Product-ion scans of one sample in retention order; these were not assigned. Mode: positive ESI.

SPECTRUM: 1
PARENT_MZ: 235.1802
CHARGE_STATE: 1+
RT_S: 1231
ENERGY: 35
(86.0021 100)
(87.0548 5)
END

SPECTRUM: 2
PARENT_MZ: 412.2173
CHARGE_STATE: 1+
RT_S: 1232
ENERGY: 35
(127.0587 3)
(144.9929 5)
(162.9169 10)
(197.0880 4)
(215.1573 7)
(217.0261 6)
(222.9408 3)
(233.0545 19)
(240.8858 9)
(245.0916 7)
(258.8968 49)
(263.0207 60)
(276.2043 3)
(276.9568 13)
(280.0725 4)
(294.3678 13)
(294.9921 100)
(394.4599 7)
END

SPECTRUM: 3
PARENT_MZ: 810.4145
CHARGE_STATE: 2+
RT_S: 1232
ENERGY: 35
(308.1979 3)
(665.9952 16)
(671.0618 2)
(679.9308 54)
(722.5063 14)
(727.6396 5)
(736.4482 100)
(788.0037 21)
(793.0761 8)
(801.6461 6)
(994.4138 5)
(1065.3971 12)
(1066.5112 3)
(1164.5239 24)
(1165.4941 7)
(1221.4631 11)
(1222.5730 2)
(1358.5833 2)
END

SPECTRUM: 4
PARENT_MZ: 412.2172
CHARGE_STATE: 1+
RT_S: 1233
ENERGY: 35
(126.9935 3)
(139.0584 2)
(144.9811 4)
(163.0313 9)
(197.1217 3)
(215.1924 6)
(216.9700 8)
(222.8643 3)
(227.1336 3)
(233.1129 14)
(241.0929 7)
(245.1259 7)
(258.8404 42)
(262.9933 52)
(276.8127 15)
(280.1274 3)
(294.8482 100)
(394.7004 7)
END

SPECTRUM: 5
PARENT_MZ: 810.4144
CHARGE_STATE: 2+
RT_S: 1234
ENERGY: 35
(665.8209 12)
(666.4933 4)
(679.9253 53)
(722.5569 14)
(727.6939 5)
(736.4185 100)
(788.1511 19)
(792.8165 4)
(793.4941 6)
(801.2831 3)
(801.9465 4)
(994.3376 5)
(1065.4789 9)
(1066.4957 2)
(1164.4525 22)
(1165.4890 7)
(1221.5101 10)
(1222.5975 4)
END

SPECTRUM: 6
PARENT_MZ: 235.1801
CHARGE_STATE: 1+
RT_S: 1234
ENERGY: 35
(86.0275 100)
(87.0697 6)
END

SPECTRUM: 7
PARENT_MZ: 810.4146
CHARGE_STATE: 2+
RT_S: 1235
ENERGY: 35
(666.1039 23)
(679.7678 51)
(680.4091 36)
(681.0122 10)
(722.4025 13)
(723.0659 12)
(727.6837 8)
(736.3372 100)
(737.0339 82)
(788.0906 20)
(793.6031 10)
(994.3393 7)
(1065.3940 13)
(1066.4242 8)
(1164.4399 31)
(1165.5214 19)
(1221.5112 12)
(1222.5127 7)
END

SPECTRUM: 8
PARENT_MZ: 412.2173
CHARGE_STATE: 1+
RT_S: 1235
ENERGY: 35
(127.0028 4)
(144.9853 7)
(162.9531 11)
(197.0291 4)
(215.0969 9)
(216.9895 7)
(222.9184 3)
(227.1156 3)
(233.1422 14)
(241.0615 9)
(245.0529 9)
(258.2864 7)
(258.9128 38)
(263.1736 41)
(276.8291 16)
(280.1139 4)
(294.8464 100)
(343.9472 7)
END

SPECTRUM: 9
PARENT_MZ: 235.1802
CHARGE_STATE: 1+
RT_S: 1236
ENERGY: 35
(86.0618 100)
(87.1096 5)
END

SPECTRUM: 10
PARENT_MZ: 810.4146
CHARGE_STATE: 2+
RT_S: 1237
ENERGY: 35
(665.8626 8)
(666.5733 7)
(680.0280 51)
(681.0294 9)
(722.6299 12)
(727.6737 4)
(736.5396 100)
(737.4340 14)
(788.0600 14)
(793.7205 6)
(994.3872 4)
(1065.4032 7)
(1066.4368 5)
(1164.4697 19)
(1165.4541 12)
(1166.4800 4)
(1221.5020 8)
(1222.5986 6)
END

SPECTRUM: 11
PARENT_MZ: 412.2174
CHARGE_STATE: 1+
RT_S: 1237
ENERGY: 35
(126.9827 5)
(145.0629 7)
(162.9136 14)
(215.0655 8)
(216.9511 10)
(227.1638 3)
(233.0225 16)
(240.1981 3)
(241.0974 9)
(245.0291 11)
(258.8805 55)
(263.1395 43)
(276.3227 3)
(276.9313 11)
(294.8932 100)
(343.9406 20)
(394.3152 8)
(394.9475 5)
END

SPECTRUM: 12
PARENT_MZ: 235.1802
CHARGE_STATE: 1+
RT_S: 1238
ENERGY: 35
(86.0413 100)
(87.0655 6)
END

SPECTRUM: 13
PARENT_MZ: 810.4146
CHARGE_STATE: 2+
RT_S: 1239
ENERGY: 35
(666.0994 15)
(680.0532 51)
(680.9879 9)
(722.3392 8)
(723.1579 7)
(727.6578 5)
(736.5515 100)
(737.4736 14)
(787.8585 9)
(788.5020 11)
(793.1722 8)
(994.4478 5)
(1065.4424 8)
(1066.4553 5)
(1164.4664 20)
(1165.4484 11)
(1221.5068 9)
(1222.5581 6)
END

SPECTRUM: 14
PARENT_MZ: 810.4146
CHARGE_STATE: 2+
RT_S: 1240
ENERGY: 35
(666.0710 24)
(679.8015 59)
(680.5475 43)
(722.3145 10)
(723.0702 14)
(728.0839 9)
(736.2856 100)
(737.0151 96)
(787.8151 16)
(788.6047 14)
(793.0231 12)
(793.9363 8)
(1065.4109 14)
(1066.4858 7)
(1164.5364 37)
(1165.5543 19)
(1221.4329 15)
(1222.4219 8)
END

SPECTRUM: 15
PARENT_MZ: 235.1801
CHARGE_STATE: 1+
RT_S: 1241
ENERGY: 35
(86.0244 100)
(86.9985 6)
END

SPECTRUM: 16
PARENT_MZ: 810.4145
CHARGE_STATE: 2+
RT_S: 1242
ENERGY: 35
(665.9476 10)
(666.5830 5)
(679.7938 29)
(680.5082 29)
(722.3081 6)
(723.0189 8)
(728.0549 4)
(736.5401 100)
(737.4201 15)
(787.8464 10)
(788.5488 10)
(793.0405 7)
(1065.4417 7)
(1066.3879 4)
(1164.4895 19)
(1165.5042 13)
(1221.5068 8)
(1222.4243 4)
END

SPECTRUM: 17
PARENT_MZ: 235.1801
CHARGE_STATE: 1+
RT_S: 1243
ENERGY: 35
(86.0686 100)
(87.1322 5)
END

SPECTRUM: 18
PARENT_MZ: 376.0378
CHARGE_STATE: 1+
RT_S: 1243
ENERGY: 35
(307.9511 100)
(308.9740 5)
END

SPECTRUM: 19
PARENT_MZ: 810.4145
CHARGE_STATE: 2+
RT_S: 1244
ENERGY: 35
(665.7925 12)
(666.4773 11)
(679.7749 46)
(680.4103 40)
(681.0589 13)
(722.5948 21)
(727.7572 6)
(736.3620 100)
(737.0528 75)
(788.0455 27)
(788.9633 6)
(793.1453 10)
(1065.4396 15)
(1066.4368 7)
(1164.5508 28)
(1165.4779 17)
(1221.4875 14)
(1222.6233 9)
END

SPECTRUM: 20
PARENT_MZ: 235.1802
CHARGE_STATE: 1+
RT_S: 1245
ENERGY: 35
(86.0714 100)
(87.0532 5)
END

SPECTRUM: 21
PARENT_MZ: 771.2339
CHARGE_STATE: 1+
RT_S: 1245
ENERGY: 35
(285.1842 2)
(302.2293 2)
(317.1114 100)
(462.9622 6)
(478.2201 3)
(478.8728 13)
(608.4920 1)
(624.1054 4)
(624.8462 26)
END

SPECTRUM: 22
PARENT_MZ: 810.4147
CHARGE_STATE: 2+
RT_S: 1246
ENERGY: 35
(666.1142 25)
(680.0512 84)
(680.9893 13)
(722.5885 23)
(727.5460 6)
(736.2603 100)
(737.0046 90)
(788.0402 30)
(788.9949 6)
(793.1369 10)
(793.9502 9)
(994.3711 7)
(1065.3774 16)
(1066.4053 6)
(1164.5199 34)
(1165.5439 18)
(1221.4644 17)
(1222.4443 10)
END

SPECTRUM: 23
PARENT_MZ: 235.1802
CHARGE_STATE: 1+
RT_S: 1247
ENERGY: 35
(86.0172 100)
(87.0961 6)
END

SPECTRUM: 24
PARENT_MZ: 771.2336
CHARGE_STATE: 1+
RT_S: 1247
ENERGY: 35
(285.1460 1)
(302.0658 2)
(317.0384 100)
(462.9484 7)
(478.8839 15)
(608.7453 2)
(624.1152 4)
(624.8334 28)
END

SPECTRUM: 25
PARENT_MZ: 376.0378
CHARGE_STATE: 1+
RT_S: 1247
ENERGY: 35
(307.9379 100)
(308.9566 6)
END

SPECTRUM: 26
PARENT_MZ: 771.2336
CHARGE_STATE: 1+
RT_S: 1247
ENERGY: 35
(285.2425 1)
(302.1665 2)
(317.1409 100)
(318.2002 4)
(463.0267 7)
(464.0995 1)
(478.8575 15)
(608.8761 2)
(624.1048 4)
(624.8296 31)
(626.0020 2)
END

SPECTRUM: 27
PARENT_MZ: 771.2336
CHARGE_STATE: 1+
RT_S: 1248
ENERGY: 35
(302.1843 2)
(317.1271 100)
(462.4708 1)
(463.0880 5)
(478.8683 16)
(608.8851 2)
(624.1314 3)
(624.8166 28)
END

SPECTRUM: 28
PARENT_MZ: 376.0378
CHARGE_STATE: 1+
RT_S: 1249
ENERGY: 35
(307.9513 100)
(308.9847 8)
END

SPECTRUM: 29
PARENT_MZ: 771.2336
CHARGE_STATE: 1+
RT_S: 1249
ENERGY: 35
(285.0193 1)
(302.0430 2)
(317.1083 100)
(318.1413 5)
(462.3053 1)
(462.9845 7)
(464.0422 1)
(478.8514 16)
(608.8638 2)
(624.1114 4)
(624.8487 32)
(625.9131 2)
END

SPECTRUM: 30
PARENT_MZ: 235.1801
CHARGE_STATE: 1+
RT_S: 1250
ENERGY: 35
(86.0528 100)
(87.0418 5)
END

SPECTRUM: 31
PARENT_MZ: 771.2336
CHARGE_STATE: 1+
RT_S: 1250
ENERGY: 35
(285.1730 1)
(302.0829 2)
(317.1280 100)
(463.0430 7)
(478.2819 2)
(479.0338 13)
(609.0795 1)
(624.1811 3)
(624.8279 28)
END

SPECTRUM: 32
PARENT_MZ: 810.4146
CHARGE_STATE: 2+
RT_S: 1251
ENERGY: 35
(308.2396 3)
(666.0283 15)
(679.7883 42)
(680.4191 12)
(722.5798 16)
(727.6995 5)
(736.4445 100)
(787.8389 13)
(788.5487 3)
(793.0823 7)
(801.7911 7)
(994.3531 6)
(1065.4421 11)
(1066.4951 3)
(1164.4594 26)
(1165.5807 6)
(1221.4860 12)
(1222.5316 3)
END

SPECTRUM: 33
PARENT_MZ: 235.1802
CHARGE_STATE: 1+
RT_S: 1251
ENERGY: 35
(86.0492 100)
(87.1340 5)
END

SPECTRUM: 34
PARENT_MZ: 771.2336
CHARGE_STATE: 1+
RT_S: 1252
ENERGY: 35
(285.1202 2)
(302.0353 2)
(317.1573 100)
(462.9650 6)
(478.3084 3)
(478.9960 12)
(608.9597 2)
(624.1092 3)
(624.8260 27)
(738.1904 1)
END

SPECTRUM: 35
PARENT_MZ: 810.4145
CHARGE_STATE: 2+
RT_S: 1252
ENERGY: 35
(666.0095 19)
(679.7902 48)
(680.4070 16)
(722.5805 21)
(728.1234 3)
(736.2888 100)
(736.9197 31)
(787.9622 20)
(793.4437 8)
(801.3750 4)
(802.0151 5)
(994.3922 7)
(1065.4106 11)
(1066.5229 5)
(1164.6362 29)
(1165.5674 6)
(1221.5122 15)
(1222.4790 5)
END

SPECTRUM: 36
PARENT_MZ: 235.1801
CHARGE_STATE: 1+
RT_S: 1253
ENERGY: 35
(86.0297 100)
(87.0465 5)
END

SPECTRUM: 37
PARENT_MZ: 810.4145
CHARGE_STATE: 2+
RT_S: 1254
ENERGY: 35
(666.0616 14)
(679.8709 34)
(680.6058 25)
(722.5888 13)
(727.7026 5)
(736.5445 100)
(737.4423 14)
(788.1185 15)
(788.9464 3)
(793.1497 6)
(994.3398 4)
(1065.3765 8)
(1066.4309 3)
(1164.4539 18)
(1165.4956 11)
(1166.5327 3)
(1221.4609 7)
(1222.5385 5)
END

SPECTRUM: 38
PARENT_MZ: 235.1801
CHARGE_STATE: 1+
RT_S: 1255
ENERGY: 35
(86.0494 100)
(87.1102 5)
END

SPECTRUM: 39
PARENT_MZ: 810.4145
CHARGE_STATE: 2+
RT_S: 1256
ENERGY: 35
(665.8133 14)
(666.6393 11)
(679.7962 47)
(680.3996 38)
(681.0507 12)
(722.6426 23)
(727.6486 7)
(736.3426 100)
(737.0396 75)
(788.0648 24)
(793.2050 12)
(794.0825 7)
(994.3757 8)
(1065.4149 14)
(1164.5254 33)
(1165.5078 15)
(1221.5083 11)
(1222.5184 9)
END

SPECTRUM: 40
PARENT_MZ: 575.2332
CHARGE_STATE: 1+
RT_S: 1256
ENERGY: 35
(173.1745 6)
(177.1698 3)
(187.0938 13)
(189.2156 2)
(191.1336 7)
(205.0436 20)
(209.1147 8)
(215.1195 26)
(233.1604 45)
(250.9793 24)
(269.2244 5)
(317.1640 2)
(323.1786 3)
(341.1555 5)
(359.0712 4)
(377.0956 4)
(395.2182 8)
(413.0560 100)
END

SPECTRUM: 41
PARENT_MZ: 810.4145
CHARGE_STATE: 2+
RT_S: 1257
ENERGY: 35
(665.8643 14)
(666.5692 14)
(679.8091 61)
(680.5490 41)
(722.3772 13)
(723.1152 10)
(727.7617 8)
(736.3578 100)
(737.0527 84)
(788.0473 25)
(793.6389 10)
(994.3655 7)
(1065.4116 14)
(1066.4050 6)
(1164.4904 34)
(1165.5200 18)
(1221.5370 15)
(1222.4951 8)
END

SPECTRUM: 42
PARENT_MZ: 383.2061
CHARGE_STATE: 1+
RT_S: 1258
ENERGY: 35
(311.2003 4)
(314.9474 2)
(319.1879 2)
(329.0508 8)
(337.1902 4)
(347.1012 28)
(364.9891 100)
END

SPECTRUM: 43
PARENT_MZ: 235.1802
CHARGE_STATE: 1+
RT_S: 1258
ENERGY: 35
(86.0494 100)
(87.0424 5)
END

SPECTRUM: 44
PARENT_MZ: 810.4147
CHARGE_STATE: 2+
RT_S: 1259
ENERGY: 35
(666.1354 13)
(679.8455 36)
(680.5131 25)
(722.6454 12)
(727.7105 5)
(736.5613 100)
(737.4000 14)
(788.1380 18)
(793.1930 6)
(794.0612 3)
(994.3680 4)
(1065.4114 8)
(1066.4203 5)
(1164.4312 19)
(1165.4900 12)
(1166.6023 4)
(1221.5330 10)
(1222.4644 6)
END

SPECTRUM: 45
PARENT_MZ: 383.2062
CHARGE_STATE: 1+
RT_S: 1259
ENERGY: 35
(311.0922 4)
(319.2412 2)
(329.2188 6)
(337.1591 4)
(347.0763 28)
(365.0269 100)
END

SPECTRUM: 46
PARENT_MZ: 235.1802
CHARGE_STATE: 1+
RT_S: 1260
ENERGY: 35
(86.0624 100)
(87.1281 5)
END

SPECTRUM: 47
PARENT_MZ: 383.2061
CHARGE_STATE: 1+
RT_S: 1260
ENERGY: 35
(311.1696 4)
(314.0233 3)
(319.2368 2)
(329.0045 7)
(337.3146 3)
(347.0997 27)
(365.0234 100)
END

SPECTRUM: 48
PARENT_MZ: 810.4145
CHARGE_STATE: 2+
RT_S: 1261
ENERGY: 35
(665.8546 10)
(666.5706 7)
(679.7648 32)
(680.5498 28)
(722.6419 13)
(728.0778 5)
(736.5419 100)
(737.3981 13)
(787.8379 10)
(788.5566 9)
(793.1822 9)
(994.4028 5)
(1065.4202 9)
(1066.4912 4)
(1164.4894 21)
(1165.5160 12)
(1221.5393 8)
(1222.4551 6)
END

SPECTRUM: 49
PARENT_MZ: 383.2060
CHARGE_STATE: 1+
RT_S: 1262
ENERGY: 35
(311.1513 4)
(314.0251 2)
(319.2455 1)
(329.1524 7)
(337.1193 3)
(347.0477 28)
(365.0610 100)
END

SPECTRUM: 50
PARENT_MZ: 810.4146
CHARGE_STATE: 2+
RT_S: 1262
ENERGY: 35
(665.8151 10)
(666.4731 4)
(679.7761 40)
(680.4091 12)
(722.5107 13)
(728.0447 4)
(736.4901 100)
(787.8330 12)
(788.4697 4)
(792.7642 4)
(793.5259 5)
(801.5954 6)
(994.4363 5)
(1065.4594 10)
(1066.5435 4)
(1164.5063 25)
(1165.5977 7)
(1221.4819 12)
END

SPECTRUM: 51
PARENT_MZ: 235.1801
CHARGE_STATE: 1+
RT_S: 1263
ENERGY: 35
(86.0072 100)
(87.1124 6)
END

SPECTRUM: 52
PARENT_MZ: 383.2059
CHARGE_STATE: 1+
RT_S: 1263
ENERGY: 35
(311.1037 4)
(313.9867 3)
(319.2577 1)
(329.0919 7)
(337.1139 3)
(347.0548 26)
(365.0479 100)
END

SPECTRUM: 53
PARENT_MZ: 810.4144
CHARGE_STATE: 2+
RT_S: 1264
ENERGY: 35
(666.0818 16)
(679.8321 47)
(680.4537 18)
(722.5418 16)
(727.6161 5)
(736.3435 100)
(736.9844 21)
(787.8969 19)
(788.5278 5)
(793.1722 10)
(801.7623 9)
(994.4312 6)
(1065.4347 12)
(1066.5028 5)
(1164.4464 34)
(1165.6390 8)
(1221.5643 14)
(1222.6404 5)
END

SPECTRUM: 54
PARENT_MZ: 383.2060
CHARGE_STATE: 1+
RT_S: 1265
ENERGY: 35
(311.1245 4)
(314.0659 3)
(319.2493 1)
(329.0988 6)
(337.3040 3)
(347.0312 28)
(365.0906 100)
END

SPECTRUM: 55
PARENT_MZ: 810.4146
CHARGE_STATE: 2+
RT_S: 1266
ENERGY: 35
(665.9362 20)
(679.9167 74)
(722.3465 13)
(723.0473 4)
(727.6931 6)
(736.2805 100)
(736.9091 31)
(787.9667 30)
(792.7488 5)
(793.4351 8)
(801.5986 9)
(994.3899 7)
(1065.4342 14)
(1066.4755 4)
(1164.4766 30)
(1165.5730 9)
(1221.5278 16)
(1222.6439 4)
END

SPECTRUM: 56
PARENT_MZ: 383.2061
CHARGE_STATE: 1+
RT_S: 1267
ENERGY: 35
(311.0507 4)
(313.9408 9)
(314.9822 1)
(319.1755 1)
(329.0962 8)
(337.1366 4)
(347.0707 27)
(365.0540 100)
END

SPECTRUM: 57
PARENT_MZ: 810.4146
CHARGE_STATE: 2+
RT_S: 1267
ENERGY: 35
(308.1955 3)
(456.2725 2)
(665.9952 17)
(679.3485 3)
(679.9741 54)
(722.5278 15)
(727.6609 4)
(736.4825 100)
(787.9782 20)
(793.0654 7)
(801.7062 7)
(994.3522 6)
(1065.4708 11)
(1066.4329 3)
(1164.4463 23)
(1165.5493 8)
(1221.5308 12)
(1222.6450 4)
END

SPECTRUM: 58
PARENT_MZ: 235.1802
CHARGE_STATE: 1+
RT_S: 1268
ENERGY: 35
(86.0347 100)
(87.1251 6)
END

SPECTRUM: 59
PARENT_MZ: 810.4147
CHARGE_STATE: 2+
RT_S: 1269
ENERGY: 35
(666.0132 12)
(679.8022 32)
(680.4499 28)
(722.7032 15)
(727.8316 5)
(736.5587 100)
(737.4835 11)
(788.0336 17)
(789.0250 3)
(793.6527 8)
(994.4114 3)
(1065.4512 7)
(1066.3877 4)
(1164.4640 18)
(1165.4623 11)
(1166.5840 4)
(1221.4590 9)
(1222.5055 6)
END

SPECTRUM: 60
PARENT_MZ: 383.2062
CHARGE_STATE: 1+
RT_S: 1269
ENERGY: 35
(261.1174 1)
(311.1259 4)
(313.9712 2)
(315.0704 6)
(319.3099 2)
(329.0967 7)
(337.1729 4)
(347.0880 26)
(365.0984 100)
END

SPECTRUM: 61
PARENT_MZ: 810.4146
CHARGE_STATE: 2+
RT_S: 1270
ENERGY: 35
(665.8757 8)
(666.5620 6)
(679.7455 26)
(680.5209 27)
(722.6215 13)
(728.1213 3)
(736.1280 12)
(736.7825 100)
(788.0376 15)
(793.2587 5)
(794.0734 4)
(994.3677 4)
(1065.5219 7)
(1164.3668 16)
(1165.4702 11)
(1166.5386 3)
(1221.5681 6)
(1222.4597 5)
END

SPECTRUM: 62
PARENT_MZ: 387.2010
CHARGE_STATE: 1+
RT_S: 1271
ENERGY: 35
(133.1212 2)
(139.1314 6)
(161.1967 1)
(171.1917 4)
(189.1469 7)
(207.0964 20)
(225.0845 100)
(369.2401 1)
END

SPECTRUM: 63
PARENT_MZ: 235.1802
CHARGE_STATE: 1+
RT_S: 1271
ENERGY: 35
(86.0765 100)
(87.0288 5)
END

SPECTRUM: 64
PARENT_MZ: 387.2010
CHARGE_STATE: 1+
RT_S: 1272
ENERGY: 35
(133.1243 2)
(139.0958 4)
(171.1710 2)
(189.1516 5)
(207.1325 16)
(225.0162 100)
END

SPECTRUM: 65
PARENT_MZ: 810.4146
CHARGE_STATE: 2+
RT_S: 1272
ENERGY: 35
(308.2330 3)
(439.2338 2)
(665.9710 18)
(679.9440 61)
(722.5303 18)
(727.6201 6)
(736.2905 100)
(736.8999 24)
(788.0001 19)
(793.0895 10)
(801.6732 8)
(994.3762 6)
(1065.4752 12)
(1164.4758 27)
(1165.4386 8)
(1221.5310 14)
(1222.5891 3)
(1358.5482 3)
END

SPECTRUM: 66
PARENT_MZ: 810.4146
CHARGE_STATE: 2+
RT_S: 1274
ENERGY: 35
(665.9105 12)
(666.5281 13)
(679.8295 54)
(680.5439 42)
(722.4498 14)
(723.0908 10)
(727.7169 7)
(736.3477 100)
(737.0222 79)
(788.0745 26)
(793.2582 10)
(994.4595 7)
(1065.4702 13)
(1066.4741 8)
(1164.4634 33)
(1165.4996 18)
(1221.5162 15)
(1222.5576 7)
END

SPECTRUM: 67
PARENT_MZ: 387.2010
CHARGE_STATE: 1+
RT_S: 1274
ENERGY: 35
(133.1492 2)
(139.1258 5)
(161.1636 2)
(171.1512 3)
(189.0865 8)
(207.0730 17)
(225.0291 100)
(369.1939 1)
END

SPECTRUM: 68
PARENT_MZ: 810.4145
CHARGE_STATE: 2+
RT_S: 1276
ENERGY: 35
(665.7895 13)
(666.5443 14)
(679.7227 41)
(680.4511 46)
(722.6591 17)
(727.6190 6)
(736.3262 100)
(737.0247 72)
(787.8120 15)
(788.6528 13)
(793.2337 13)
(994.3399 6)
(1065.4172 12)
(1066.4589 8)
(1164.4177 27)
(1165.5005 17)
(1221.5082 12)
(1222.5237 6)
END

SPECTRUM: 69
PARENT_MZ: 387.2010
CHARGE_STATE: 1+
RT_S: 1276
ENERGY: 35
(139.1048 5)
(161.1047 2)
(171.0852 4)
(189.1376 6)
(207.1283 21)
(225.0230 100)
(368.9063 2)
END

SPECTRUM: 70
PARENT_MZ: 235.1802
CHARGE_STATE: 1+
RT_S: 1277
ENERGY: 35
(86.0082 100)
(87.1146 6)
END

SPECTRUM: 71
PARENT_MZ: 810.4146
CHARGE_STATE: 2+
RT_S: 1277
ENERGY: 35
(666.0540 13)
(679.8782 33)
(680.5928 28)
(722.4036 7)
(723.1068 8)
(727.6990 5)
(736.5472 100)
(737.4820 16)
(787.8735 8)
(788.5054 11)
(793.1322 7)
(994.3234 4)
(1065.4086 7)
(1066.4553 4)
(1164.4436 18)
(1165.4880 11)
(1221.4355 9)
(1222.4939 4)
END

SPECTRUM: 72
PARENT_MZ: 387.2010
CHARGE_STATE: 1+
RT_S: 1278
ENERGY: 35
(133.1549 5)
(139.0755 7)
(147.1373 1)
(149.0536 1)
(189.2447 10)
(207.2183 27)
(225.1015 100)
(283.2307 1)
(327.1297 1)
(351.1461 2)
(358.1453 1)
(368.1625 1)
(369.0336 3)
(370.4031 2)
(377.9984 2)
END

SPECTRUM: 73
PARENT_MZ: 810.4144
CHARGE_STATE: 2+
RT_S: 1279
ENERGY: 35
(665.8647 8)
(666.4996 11)
(679.7676 34)
(680.5511 30)
(722.5721 15)
(735.9465 6)
(736.6085 100)
(737.4511 16)
(787.7336 8)
(788.4539 10)
(793.5171 8)
(994.4376 5)
(1065.3710 10)
(1066.3872 5)
(1164.4797 22)
(1165.5338 12)
(1221.5024 9)
(1222.4923 7)
END

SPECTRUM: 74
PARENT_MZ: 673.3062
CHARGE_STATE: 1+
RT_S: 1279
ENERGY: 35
(215.2480 11)
(345.9078 11)
(347.2285 100)
(363.2631 8)
(447.3282 8)
(457.1006 9)
(493.0932 10)
(508.9066 26)
(518.1182 8)
(524.2719 11)
(607.8618 15)
(629.5764 12)
(645.2366 8)
(655.2581 50)
(656.1265 9)
(661.4449 10)
(662.5241 16)
(664.5416 17)
END

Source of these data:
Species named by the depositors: Cucurbita maxima
MS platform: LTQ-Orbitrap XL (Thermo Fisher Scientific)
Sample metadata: organism: Cucurbita maxima; tissue: fruit; isolate: KDRI2022_SE67_CM0001; treatment: raw
Data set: LC-MS analysis of boiled squash
